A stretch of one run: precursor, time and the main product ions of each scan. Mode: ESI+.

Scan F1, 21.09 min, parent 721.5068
184.054 100
185.216 11
186.162 9
479.511 5
517.520 4
533.550 6
537.694 4
580.701 5
591.529 5
597.588 30
663.705 13
668.517 5
703.585 5
704.597 15

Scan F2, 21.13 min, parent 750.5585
184.033 90
185.025 17
364.246 18
387.394 8
390.262 20
392.269 13
625.519 100
626.539 86
663.459 15
706.482 6
707.643 8
732.561 10

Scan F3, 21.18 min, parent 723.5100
184.107 16
185.148 9
186.108 12
582.654 8
593.438 7
598.672 20
599.619 52
608.413 10
625.564 67
663.522 58
664.461 100
704.941 9
705.623 23
706.612 28

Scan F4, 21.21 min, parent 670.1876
147.066 8
149.045 34
221.085 40
225.043 31
239.095 15
267.000 10
281.052 16
285.010 23
299.062 15
341.019 100
355.071 59
359.029 90
400.986 18
429.090 26

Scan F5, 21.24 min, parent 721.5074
184.074 100
185.077 24
186.078 13

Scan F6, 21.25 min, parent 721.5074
184.037 100
185.060 26
186.081 13

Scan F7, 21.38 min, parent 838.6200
184.014 100
185.034 16
186.018 5
778.573 17
779.559 14

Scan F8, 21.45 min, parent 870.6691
146.982 9
184.074 100
193.833 5
259.172 4
308.004 15
613.192 5
811.553 6

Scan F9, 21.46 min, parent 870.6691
184.133 4
490.383 10
810.431 4
811.691 24
812.702 100
852.929 5

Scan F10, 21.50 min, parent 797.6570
184.056 100
185.024 7
737.542 7
738.599 6
779.714 14
797.655 5

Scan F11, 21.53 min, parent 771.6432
184.033 100
711.608 16
712.586 5
753.670 11

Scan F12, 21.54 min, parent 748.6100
184.074 100
185.067 21
186.081 5

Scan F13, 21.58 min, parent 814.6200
184.089 100
185.049 18
771.549 12

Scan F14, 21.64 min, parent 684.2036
149.045 30
221.085 44
225.044 30
239.096 15
267.000 8
281.052 17
285.010 20
299.063 15
341.019 100
355.071 67
359.029 83
400.986 16
429.090 43
475.005 8

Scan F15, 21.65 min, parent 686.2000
149.045 64
221.085 75
225.044 51
341.019 99
342.019 59
343.016 100
355.071 71
356.072 49
357.069 75
359.029 94
360.030 57
361.027 89
429.089 31
431.088 56

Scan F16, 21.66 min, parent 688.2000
149.045 48
221.085 46
341.018 37
342.019 42
343.016 100
344.017 45
356.072 32
357.069 67
359.032 39
360.030 40
361.027 86
362.027 40
363.024 33
431.088 36

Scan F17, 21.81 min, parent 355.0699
199.135 4
255.201 6
266.975 100
269.073 6
284.997 30
299.242 5
337.272 10
339.070 6

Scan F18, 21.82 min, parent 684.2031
149.045 32
207.033 7
221.085 48
225.043 29
239.095 17
267.000 9
281.052 18
285.010 21
299.063 14
341.019 100
355.071 76
359.029 88
400.986 16
429.090 43

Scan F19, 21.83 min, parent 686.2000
149.045 54
221.085 64
225.044 47
239.096 28
341.018 83
342.019 58
343.016 100
355.071 70
356.071 30
357.068 72
359.029 80
360.030 50
361.027 91
431.089 58

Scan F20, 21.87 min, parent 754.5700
361.309 16
362.308 27
363.309 15
392.328 63
393.329 100
394.353 60
735.794 6
736.693 41

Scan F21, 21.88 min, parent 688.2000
343.041 11
344.203 6
345.113 5
355.139 7
356.116 5
357.079 22
358.148 6
359.149 12
429.094 18
430.148 26
431.107 98
432.111 59
433.139 100
671.472 7

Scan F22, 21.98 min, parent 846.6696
184.053 14
786.687 7
787.771 21
788.747 100

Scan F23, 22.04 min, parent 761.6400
184.059 100
185.062 28
186.039 8
742.619 5
743.714 19

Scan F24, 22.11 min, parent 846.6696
96.899 5
146.981 11
177.119 4
184.074 100
229.761 5
285.287 5
313.170 5
319.036 6
369.826 4
510.948 5
641.590 12
673.695 5
686.013 4
787.562 11

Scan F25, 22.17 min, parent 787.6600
184.057 100
185.071 25
186.092 8
769.779 18

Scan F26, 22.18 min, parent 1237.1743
104.107 13
184.074 100
346.007 7
425.315 7
516.834 8
530.360 12
548.160 7
610.590 18
611.598 14
628.606 23
629.610 14
764.513 8
973.616 27
974.611 23

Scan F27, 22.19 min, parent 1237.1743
811.738 8
830.984 36
832.023 95
832.808 60
922.953 9
923.991 21
1101.200 28
1115.249 17
1189.041 100
1202.399 14
1203.242 63
1204.335 7
1205.303 20
1221.115 19

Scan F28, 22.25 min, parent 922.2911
149.045 12
223.064 12
225.044 11
267.000 15
281.052 29
285.010 39
299.062 24
341.019 37
355.071 100
359.029 32
371.102 5
429.090 9

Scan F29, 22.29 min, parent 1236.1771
831.072 30
831.781 6
923.058 6
1100.038 30
1114.239 27
1129.266 9
1130.157 55
1186.988 5
1188.192 100
1201.568 12
1202.340 38
1203.964 28
1219.593 5
1220.242 54

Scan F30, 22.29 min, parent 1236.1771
830.926 26
1025.125 7
1099.083 35
1113.111 28
1129.064 52
1187.117 100
1200.561 10
1201.255 38
1202.634 6
1203.239 14
1218.339 11
1219.184 38

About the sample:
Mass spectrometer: LTQ Velos ETD
Sample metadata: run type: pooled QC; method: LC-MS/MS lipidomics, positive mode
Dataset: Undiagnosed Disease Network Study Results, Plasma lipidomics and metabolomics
